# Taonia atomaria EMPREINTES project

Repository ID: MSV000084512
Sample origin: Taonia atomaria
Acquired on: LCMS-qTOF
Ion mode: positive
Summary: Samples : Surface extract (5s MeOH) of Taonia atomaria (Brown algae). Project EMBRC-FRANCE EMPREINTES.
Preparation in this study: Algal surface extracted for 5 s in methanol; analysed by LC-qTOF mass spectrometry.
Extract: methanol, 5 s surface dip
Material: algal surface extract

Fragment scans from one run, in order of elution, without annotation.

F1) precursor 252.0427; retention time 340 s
mz: [84.9597,105.0333,149.0179,162.0076,193.0077,201.0338,211.0181,212.9640,229.0287,230.0319]
intensity: [2154,1913,1128,1175,2401,1202,5141,1069,9999,1230]

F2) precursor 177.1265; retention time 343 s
mz: [63.0019,72.9862,78.9968,88.9812,97.0078,106.9920,116.9762,125.0027,130.0079,148.0188]
intensity: [635,410,3247,390,9999,7709,4167,4382,559,787]

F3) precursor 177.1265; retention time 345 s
mz: [59.0490,63.0020,72.9864,78.9969,97.0077,106.9919,116.9762,125.0025,130.0077,148.0183]
intensity: [467,632,465,3012,9999,7948,4294,4714,519,742]

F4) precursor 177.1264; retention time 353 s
mz: [56.9647,59.0490,63.0019,78.9968,97.0077,106.9919,116.9762,125.0026,130.0081,148.0187]
intensity: [480,1088,663,3022,9999,8153,4304,4514,557,693]

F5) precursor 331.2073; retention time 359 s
mz: [98.9838,105.0337,161.0956,215.0219,222.9613,250.9545,282.9584,288.9945,329.1925,331.2090]
intensity: [438,351,282,313,338,200,249,184,1374,9999]

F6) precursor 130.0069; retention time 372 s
mz: [56.9648,77.9990,87.0044,88.0229,96.0099,97.0290,105.0150,108.9585,113.9637,122.0196]
intensity: [774,969,6933,1063,9999,1938,2064,732,4130,1494]

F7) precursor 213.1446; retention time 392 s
mz: [84.9595,120.9803,122.0191,125.9858,132.0038,138.9910,150.0139,158.0768,162.0070,167.0829]
intensity: [9999,1772,2295,1750,3701,6367,8027,1510,2881,1763]

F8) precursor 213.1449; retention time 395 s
mz: [84.9594,102.9702,122.0193,125.9866,132.0035,138.9915,150.0143,158.0776,162.0075,167.0828]
intensity: [9999,1254,2729,1629,4113,7006,7372,1561,2101,1863]

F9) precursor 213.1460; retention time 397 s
mz: [84.9595,120.9806,122.0191,125.9862,132.0036,138.9910,150.0139,158.0772,162.0072,167.0826]
intensity: [9999,1555,2431,1482,4660,7641,9101,2008,2362,1775]

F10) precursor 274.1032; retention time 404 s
mz: [166.9951,168.9902,198.9302,208.9544,210.9513,216.9408,226.9655,229.0279,234.9519,252.9618]
intensity: [3471,1084,1617,1163,1460,2057,2531,2773,9999,5942]

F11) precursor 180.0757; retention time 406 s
mz: [56.9646,59.0491,74.9751,97.0074,97.9914,116.0017,130.9817,134.0125,148.9618,150.0145]
intensity: [9999,406,417,475,1828,814,381,1503,455,425]

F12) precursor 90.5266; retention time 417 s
mz: [45.0334,55.0538,65.0380,73.0643]
intensity: [1000,9999,975,3049]

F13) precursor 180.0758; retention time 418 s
mz: [56.9647,59.0490,74.9751,97.9912,98.9844,116.0021,122.0191,134.0121,148.9617,150.0143]
intensity: [9999,355,368,1894,331,567,328,1739,348,360]

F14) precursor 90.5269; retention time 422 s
mz: [45.0337,55.0545,72.0441,73.0645]
intensity: [317,9999,537,2149]

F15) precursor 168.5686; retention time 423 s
mz: [78.9966,84.9595,88.9810,97.0078,111.9951,120.0240,128.9507,130.0079,138.9915,148.0188]
intensity: [2207,2539,1756,6659,1472,2320,1538,6962,1606,9999]

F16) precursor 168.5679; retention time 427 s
mz: [78.9968,84.9594,86.0182,88.9811,97.0074,120.0235,128.9505,130.0079,138.9911,148.0182]
intensity: [3066,2712,1160,2512,9999,2330,1178,4350,2423,6171]

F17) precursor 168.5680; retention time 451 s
mz: [78.9966,84.9595,88.9812,97.0076,111.9948,120.0231,130.0079,138.9912,146.9608,148.0182]
intensity: [2131,2104,2378,7861,1492,3208,8036,2153,1500,9999]

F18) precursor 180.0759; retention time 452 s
mz: [56.9646,59.0488,97.9914,116.0016,126.0439,134.0117,148.9610,150.0138,152.0227,157.0609]
intensity: [9999,722,4172,1725,563,3730,886,819,623,853]

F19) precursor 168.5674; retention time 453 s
mz: [78.9969,84.9594,86.0181,88.9814,97.0077,120.0237,125.0026,130.0077,138.9916,148.0186]
intensity: [2802,2058,1299,2102,9999,2707,1175,4104,1682,6425]

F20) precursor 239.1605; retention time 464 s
mz: [57.0698,139.0509,148.0557,149.0229,157.0612,158.9705,176.9806,194.9908,199.9967,203.1253]
intensity: [573,826,2187,1050,9999,688,940,950,1706,731]

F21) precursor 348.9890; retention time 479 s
mz: [69.0700,77.0155,98.9843,111.1167,116.9950,139.0150,166.9962,174.9929,176.9900,182.9904]
intensity: [291,341,9999,665,1514,424,742,493,1006,378]

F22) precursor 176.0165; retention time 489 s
mz: [78.9969,97.0079,106.9922,116.9765,125.0030,130.0083,134.0599,143.0136,148.0192,152.9976]
intensity: [2049,8983,9999,6054,8329,890,625,810,1410,903]

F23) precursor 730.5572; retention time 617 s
mz: [133.0861,177.1112,184.0732,305.2101,307.2284,406.3293,407.3313,446.3501,502.3516,730.5623]
intensity: [95,88,323,155,95,507,88,88,74,9999]

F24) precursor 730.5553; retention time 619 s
mz: [89.0602,133.0861,184.0734,406.3280,407.3312,428.3349,446.3462,502.3495,625.4820,730.5625]
intensity: [127,115,284,298,74,83,124,69,80,9999]

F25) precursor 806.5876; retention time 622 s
mz: [184.0732,406.3278,502.3544,504.3679,520.3585,522.3790,701.5104,804.5776,806.5942]
intensity: [419,69,130,98,73,118,78,1043,9999]

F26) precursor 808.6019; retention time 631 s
mz: [100.1120,184.0735,311.2574,313.2751,502.3560,504.3683,505.3721,522.3793,806.5942,808.6096]
intensity: [66,341,68,56,74,197,80,207,5092,9999]

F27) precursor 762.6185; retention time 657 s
mz: [184.0728,311.2574,333.2435,393.2983,456.3691,474.3798,621.4870,759.6004,760.6095,762.6235]
intensity: [291,305,256,987,147,156,485,304,9999,6572]

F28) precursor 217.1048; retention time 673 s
mz: [55.0544,57.0694,69.0698,79.0552,97.0658,161.0934,177.1018,179.1057,215.1257,217.1046]
intensity: [230,316,847,220,345,299,382,375,9999,9618]

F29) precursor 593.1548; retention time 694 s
mz: [91.0576,167.0559,239.0949,285.0101,299.0619,303.0206,355.0698,356.0706,357.0677,373.0802]
intensity: [4318,2507,5444,4108,4448,2466,9999,2658,2024,2710]

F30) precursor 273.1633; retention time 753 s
mz: [106.0653,107.0719,123.1183,167.0730,180.0808,181.0872,182.0918,247.1223,271.1516,273.1672]
intensity: [300,150,118,1059,2339,804,166,189,1341,9999]

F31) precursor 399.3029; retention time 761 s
mz: [57.0689,74.0966,89.0602,130.1599,158.1542,161.0954,215.1234,355.2099,397.3251,399.3078]
intensity: [183,154,169,92,100,99,159,109,165,9999]

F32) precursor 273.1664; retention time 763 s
mz: [74.0966,95.0857,106.0649,167.0728,180.0814,240.2342,247.1253,258.1138,271.1511,273.1677]
intensity: [117,110,349,948,2466,94,97,263,1774,9999]

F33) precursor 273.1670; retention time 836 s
mz: [57.0700,72.0807,91.0550,106.0668,156.0793,167.0731,180.0810,247.1240,271.1891,273.1673]
intensity: [91,85,76,176,77,1102,2229,94,1733,9999]

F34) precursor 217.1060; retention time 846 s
mz: [95.0863,122.0607,215.1256,217.1047]
intensity: [102,98,9330,9999]

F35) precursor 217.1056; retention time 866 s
mz: [58.0655,159.1167,215.0873,215.1255,217.1054]
intensity: [164,94,126,8481,9999]

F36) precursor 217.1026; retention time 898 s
mz: [58.0646,71.0849,122.0590,215.1252,215.2573,217.1045]
intensity: [148,134,119,9999,216,9276]

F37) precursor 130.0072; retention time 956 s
mz: [68.9936,72.9370,77.9987,87.0042,90.9479,96.0097,97.0092,105.0148,113.9637,122.9640]
intensity: [806,1439,1988,9999,1420,6235,972,732,8910,2014]

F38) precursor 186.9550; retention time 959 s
mz: [84.9597,102.9701,120.9803,121.9664,130.0082,138.0344,138.9911,148.0188,162.0071,166.0289]
intensity: [9999,1285,1587,1131,1660,1100,6757,3051,1598,4992]

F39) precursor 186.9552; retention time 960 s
mz: [84.9596,97.0077,120.9806,125.0026,130.0079,138.0340,138.9912,148.0183,162.0069,166.0287]
intensity: [9999,1094,1551,965,1362,946,7055,3003,1675,4892]
